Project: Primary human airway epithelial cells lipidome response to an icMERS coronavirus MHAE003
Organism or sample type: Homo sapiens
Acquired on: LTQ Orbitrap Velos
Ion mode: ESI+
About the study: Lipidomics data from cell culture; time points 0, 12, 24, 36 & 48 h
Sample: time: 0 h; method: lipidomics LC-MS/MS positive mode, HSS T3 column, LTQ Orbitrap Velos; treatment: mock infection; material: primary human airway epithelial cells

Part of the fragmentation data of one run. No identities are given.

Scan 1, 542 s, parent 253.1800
strong (>30%): 235.259
medium (5-30%): 123.162 137.180 139.173 153.165 179.166 195.228 197.162 207.230 211.146 217.217 236.230
weak (<5%): 109.116 111.126 113.064 121.130 129.153 133.082 140.170 149.179 154.145 155.167 156.127 169.154 175.206 177.171 197.850 211.876

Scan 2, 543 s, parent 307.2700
strong (>30%): 271.054 289.334
medium (5-30%): 205.257 261.299 271.835 289.944 299.031
weak (<5%): 149.084 163.188 181.211 191.212 215.173 219.191 233.290 261.986 290.718

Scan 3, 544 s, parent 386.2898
strong (>30%): 255.260 323.292 341.304
medium (5-30%): 305.369 351.336 368.407 369.352
weak (<5%): 243.283 253.316 256.114 265.285 284.214 309.383 310.943 322.023 324.212 325.243 326.295 340.050 342.276 352.254 354.330 367.425 371.291

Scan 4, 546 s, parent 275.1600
strong (>30%): 257.316
medium (5-30%): 149.129 175.187 191.226 201.117 205.166 215.234 217.222 219.245 233.258 239.304 258.324
weak (<5%): 125.132 147.190 149.831 151.184 163.188 179.182 213.265 216.201 232.291 234.079 243.281

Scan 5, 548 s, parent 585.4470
strong (>30%): 511.570 525.553 540.459 567.591
medium (5-30%): 124.160 195.175 327.338 337.389 351.436 395.414 402.419 411.482 423.472 451.450 453.472 465.498 467.454 469.501 473.535 483.484 522.590 526.661 527.529 529.590 549.163 553.624 566.640 568.610

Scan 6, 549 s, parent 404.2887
strong (>30%): 320.333 385.445 386.457
medium (5-30%): 123.080 165.199 191.235 302.319 319.394 321.263 327.320 330.357 332.365 333.413 341.379 344.393 346.386 347.342 348.330 359.403 369.404 372.414 387.391
weak (<5%): 109.123 113.138 149.184 169.198 304.367 323.399

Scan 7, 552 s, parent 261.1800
strong (>30%): 243.297
medium (5-30%): 135.087 139.133 147.089 149.123 163.185 177.183 191.220 205.146 215.251 217.253 233.224 244.086
weak (<5%): 125.101 137.177 149.846 151.167 173.222 216.249 218.262 231.294 234.112

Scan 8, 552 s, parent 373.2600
strong (>30%): 355.394 356.379
medium (5-30%): 140.157 189.046 197.211 213.132 271.311 313.345 317.368 337.380 357.317 359.436
weak (<5%): 123.029 126.092 177.085 210.986 219.193 225.840 292.341 305.315 314.669 353.360 360.389 365.736

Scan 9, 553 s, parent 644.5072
strong (>30%): 505.583 532.575
medium (5-30%): 393.390 490.568 514.582 516.585 531.597 533.178 600.696 602.737 626.699
weak (<5%): 487.551 488.514 506.560 517.622 530.507 581.585 584.715 586.696 599.773 609.587 612.537 616.793 627.567 629.710

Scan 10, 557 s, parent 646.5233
strong (>30%): 534.566
medium (5-30%): 507.574 533.657 535.189 601.507
weak (<5%): 140.168 395.382 492.595 505.605 506.606 508.269 529.557 532.695 614.658 628.723 629.669 631.701

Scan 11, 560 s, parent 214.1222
strong (>30%): 98.102 138.139 154.192 158.114 196.227
medium (5-30%): 95.134 139.030 157.180 166.125 167.202 172.201 173.130 187.202
weak (<5%): 120.023 124.116 194.149

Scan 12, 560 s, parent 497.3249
strong (>30%): 384.268 410.219
medium (5-30%): 123.041 123.080 140.143 213.145 229.140 337.234 365.266
weak (<5%): 96.041 97.065 107.050 116.106 123.117 149.059 154.978 169.133 191.964 200.882 221.113 307.221 310.679 381.268 385.277

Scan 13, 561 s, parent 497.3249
strong (>30%): 384.453 410.421 479.542
medium (5-30%): 308.764 383.465 385.471 411.460 436.511 439.455 451.521 465.535 478.553 480.526
weak (<5%): 279.304 291.314 323.399 325.396 391.448 394.405 425.402 427.201 433.525 440.504 452.542 453.489 455.485 462.502 488.728

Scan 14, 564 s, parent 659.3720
strong (>30%): 546.554 547.568 599.717 641.661
medium (5-30%): 284.286 369.294 393.309 411.471 429.402 453.466 511.472 520.531 527.489 529.464 541.572 543.580 583.833 585.563 599.021 601.570 612.638 623.603 625.630 627.546 630.695 631.736 640.702 642.664

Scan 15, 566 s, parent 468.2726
strong (>30%): 409.494 410.434 423.448 449.543 450.503 451.408
medium (5-30%): 123.081 137.019 277.344 289.336 337.389 340.283 351.428 356.402 381.670 384.455 394.427 405.412 408.405 411.360 412.415 422.500 431.506 433.505 434.504 435.447 436.474 437.488

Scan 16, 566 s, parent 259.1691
strong (>30%): 137.122 241.299
medium (5-30%): 135.148 149.173 165.101 187.234 189.194 231.293 242.288
weak (<5%): 119.155 129.031 163.189 223.247 227.219

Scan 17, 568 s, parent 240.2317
strong (>30%): 114.866 122.081 136.945 138.171 140.187 156.028 167.142 178.171 184.218 203.044 208.183 221.191 224.126
medium (5-30%): 195.146 220.226

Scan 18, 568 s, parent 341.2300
strong (>30%): 132.102 210.185 273.125 283.237 309.253
medium (5-30%): 140.107 149.059 151.051 191.106 219.101 225.146 240.123 255.138 265.227 266.211 268.207 269.222 283.134 291.242 323.161 341.232
weak (<5%): 212.143 239.163 251.211 257.087 267.194 268.146 292.227

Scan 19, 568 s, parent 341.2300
strong (>30%): 273.256 309.382 323.365
medium (5-30%): 132.151 191.182 225.159 239.259 268.336 283.356 285.342 295.331 310.022 324.331
weak (<5%): 140.102 149.182 153.869 169.156 185.236 191.887 240.240 241.178 243.294 257.227 274.255 296.370 311.232 313.324 326.372

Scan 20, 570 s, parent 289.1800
strong (>30%): 271.264
medium (5-30%): 149.106 167.133 189.148 229.258 231.276 233.267 243.254 245.300 247.236 261.269 272.194
weak (<5%): 123.132 125.122 135.077 163.194 171.177 175.220 177.213 179.174 187.186 191.172 203.148 215.257 217.221 219.234 232.279 253.276

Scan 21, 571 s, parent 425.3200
strong (>30%): 369.208 407.350
medium (5-30%): 123.086 140.131 237.231 255.237 323.243 337.308 341.238 351.392 365.288 366.375 367.310 378.463 379.384 380.337 389.474 393.346 408.367 410.500
weak (<5%): 137.177 149.036 293.319 309.343 324.376 362.383 368.263 397.357

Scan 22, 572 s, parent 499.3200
strong (>30%): 116.107 184.169 267.243 412.216
medium (5-30%): 97.065 123.079 135.080 140.143 181.084 181.120 264.886 271.228 302.197 307.285 311.115 349.314 356.992 387.254 387.287 399.180 399.287 401.708 411.227 425.248 482.507

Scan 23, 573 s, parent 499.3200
strong (>30%): 411.444 412.345 439.411 467.552 481.453 482.468
medium (5-30%): 116.054 255.257 293.250 302.282 309.165 341.394 365.414 410.317 413.415 415.448 423.439 425.361 426.421 435.356 436.458 438.726 441.411 443.434 453.380 454.449 455.407 480.562

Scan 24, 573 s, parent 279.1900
strong (>30%): 151.167 195.242 205.210 219.242 223.253 233.257 247.216 262.114
medium (5-30%): 123.160 125.158 133.125 139.126 149.109 157.178 166.977 177.206 191.184 207.200 209.187 222.209 234.155 237.295 244.092

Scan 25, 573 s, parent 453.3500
strong (>30%): 393.274
medium (5-30%): 140.106 217.154 408.296
weak (<5%): 123.116 138.127 140.143 149.060 156.138 195.138 199.143 210.185 227.211 308.196 391.295 395.360 425.299

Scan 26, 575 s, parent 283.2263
strong (>30%): 161.059 265.122
medium (5-30%): 133.064 237.090
weak (<5%): 95.085 105.033 109.101 115.054 117.070 121.101 123.116 135.080 135.116 143.049 149.059 209.095 219.079 227.082 237.127 241.122 247.111 255.137 265.168 265.212

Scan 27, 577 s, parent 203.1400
strong (>30%): 143.099 147.154 161.208 185.181
medium (5-30%): 145.142 162.021 171.207 176.229 186.063
weak (<5%): 61.891 69.999 112.017 127.147 129.093 131.176 132.027 145.910 149.147 152.845 157.101 172.175 187.140

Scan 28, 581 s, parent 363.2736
strong (>30%): 289.360 303.348 307.379 348.354
medium (5-30%): 149.132 195.159 222.988 235.266 247.208 257.267 261.267 292.328 293.264 304.236 304.878 317.345 326.896 334.269 349.204

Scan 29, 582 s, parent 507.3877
strong (>30%): 395.263 507.388
medium (5-30%): 241.140 353.265
weak (<5%): 98.096 118.122 140.107 323.217 435.342

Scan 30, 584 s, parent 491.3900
strong (>30%): 376.428 390.472 391.418 405.470 433.468 446.524 473.488 474.522
medium (5-30%): 123.110 185.235 273.161 292.332 336.382 377.343 392.421 406.402 415.496 416.478 427.458 428.468 430.813 431.515 434.441 435.500 445.696 455.682 459.497 472.733

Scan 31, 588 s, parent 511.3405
strong (>30%): 410.364 412.365 453.473
medium (5-30%): 398.386 399.394 406.454 411.343 435.473 437.405 451.449 466.481 479.555 493.445 494.458
weak (<5%): 195.122 255.236 337.390 365.442 379.308 381.352 409.447 413.256 423.509 452.447 463.564 475.453 478.930 492.552

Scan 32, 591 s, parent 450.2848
strong (>30%): 433.468
medium (5-30%): 405.425 432.694
weak (<5%): 348.313 349.385 387.387 391.465 394.387 406.063 415.470 434.372

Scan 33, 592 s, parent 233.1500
strong (>30%): 149.089 205.181 215.268
medium (5-30%): 135.140 161.071 162.081 163.191 173.220 175.204 176.105 177.189 191.191
weak (<5%): 95.079 110.126 133.140 139.046 149.918 163.970 177.822 190.167 205.865 218.212

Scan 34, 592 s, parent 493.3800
strong (>30%): 140.107 226.129 380.252 381.258 493.383
medium (5-30%): 338.254 339.255
weak (<5%): 98.096 135.080 140.142 141.110 156.138 198.149 209.114 213.160 227.121 227.135 252.145 266.161 269.221 308.207 309.167 321.239 363.236 364.272 365.228 379.245 475.362

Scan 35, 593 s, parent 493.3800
strong (>30%): 380.456 381.401
medium (5-30%): 338.417 363.409 382.135 475.533
weak (<5%): 226.230 339.415 420.506 433.468 434.495 435.448 457.498 474.477 476.508 477.524

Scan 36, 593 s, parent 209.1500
strong (>30%): 149.160 153.136 191.178
medium (5-30%): 109.147 123.161 135.162 139.082 151.146 152.144 163.196 167.194 191.902
weak (<5%): 113.123 123.837 125.152 133.175 153.907 164.172 166.181 167.978

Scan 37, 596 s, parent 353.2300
strong (>30%): 269.240
medium (5-30%): 251.279 269.882 277.300 321.334
weak (<5%): 123.159 149.140 187.221 221.275 231.215 237.269 239.260 271.287 278.056 289.359 295.327 321.985 323.362 336.381

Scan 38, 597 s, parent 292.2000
strong (>30%): 150.150 209.159 234.290 236.265 259.298 275.321
medium (5-30%): 113.139 141.144 151.137 168.086 189.218 190.234 194.222 210.171 248.308 249.281 261.248 263.313

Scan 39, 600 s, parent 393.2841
strong (>30%): 376.436
medium (5-30%): 377.119
weak (<5%): 361.340

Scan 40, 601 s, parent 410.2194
strong (>30%): 391.433 392.391
medium (5-30%): 140.111 297.292 298.337 307.380 308.354 309.302 326.327 336.341 347.399 350.391 363.429 365.435 373.412 377.463 378.449 393.301
weak (<5%): 185.207 221.254 222.270 296.367 321.271 327.362 364.379 366.405 368.368 395.273

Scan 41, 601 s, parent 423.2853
strong (>30%): 96.129 350.308
medium (5-30%): 169.198 321.329 350.918 377.403 378.392 405.409
weak (<5%): 195.245 306.284 307.343 310.347 311.328 320.026 335.400 363.308 365.325 367.374 376.414 379.343 387.426 390.462 391.415 393.360 395.441 404.327 406.372

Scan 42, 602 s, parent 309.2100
strong (>30%): 123.109 135.121 151.178 193.181 253.104 263.288 292.182
medium (5-30%): 127.090 137.080 141.165 149.153 155.155 175.211 177.162 183.219 191.216 207.219 208.200 235.246 254.043 272.175 300.008

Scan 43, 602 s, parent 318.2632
strong (>30%): 300.280
medium (5-30%): 149.142 216.271 234.228 258.306 260.298 261.254 262.222 272.270 286.226 301.183
weak (<5%): 99.120 100.889 129.980 135.168 137.173 150.095 155.202 157.142 176.101 196.249 209.882 271.324 273.273 282.287 294.895 301.882 303.343

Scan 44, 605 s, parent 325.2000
strong (>30%): 307.319
medium (5-30%): 123.108 149.183 179.183 203.253 209.182 223.281 265.329 267.327 269.334 279.313 283.333 289.299 308.295
weak (<5%): 135.067 139.127 140.142 141.140 169.218 171.144 199.211 233.290 249.301 252.295 253.308 293.348 309.220

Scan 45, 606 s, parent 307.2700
strong (>30%): 271.044 289.354
medium (5-30%): 151.170 223.227 233.264 251.291 275.345 290.233 299.128
weak (<5%): 121.163 141.153 183.215 189.108 195.212 203.246 211.155 222.218 237.287 253.251

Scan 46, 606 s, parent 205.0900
strong (>30%): 135.138 149.112 163.199 177.077
medium (5-30%): 149.858 161.189 188.205
weak (<5%): 79.106 82.093 105.109 130.911 133.029 136.168 137.178 144.186 145.953 160.039 173.219 175.174 188.824

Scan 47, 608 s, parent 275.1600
strong (>30%): 135.150 149.125 153.154 219.210 229.258 247.300
medium (5-30%): 125.136 151.193 163.143 177.204 179.160 187.203 189.213 191.240 201.225 203.215 205.262 207.234 215.189 233.258 239.187
weak (<5%): 136.028 153.941 169.211 188.210 203.958 230.104 258.939

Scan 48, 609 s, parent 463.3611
strong (>30%): 376.375 407.264 445.447 446.265
medium (5-30%): 351.427 361.340 375.328 387.403 390.407 403.300 404.438 405.398 417.392 418.428 419.388 427.505 431.378
weak (<5%): 257.257 309.372 344.380 362.308 363.387 379.371 388.352 391.292 400.365 416.459 421.378

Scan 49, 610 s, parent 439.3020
strong (>30%): 421.418
medium (5-30%): 123.114 321.376 323.399 327.386 337.256 338.333 365.353 366.358 379.394 383.162 393.448 394.357 403.352 407.392 420.489 422.468 424.384
weak (<5%): 140.149 255.253 265.272 311.322 335.322 339.343 351.434 355.297 363.212 411.438

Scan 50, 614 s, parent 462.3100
strong (>30%): 444.679 445.341
medium (5-30%): 399.421 402.467 406.370 417.470 430.428 443.718
weak (<5%): 149.137 350.423 360.440 361.416 375.393 379.428 383.297 387.451 388.452 400.482 401.491 403.432 405.372 427.389 446.171 454.029

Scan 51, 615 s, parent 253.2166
strong (>30%): 235.293
medium (5-30%): 123.136 153.122 193.211 207.210 211.183 236.296
weak (<5%): 99.097 109.131 113.119 115.055 121.159 127.021 137.142 157.192 175.219 182.119 183.153 197.206 197.983 207.871 217.999
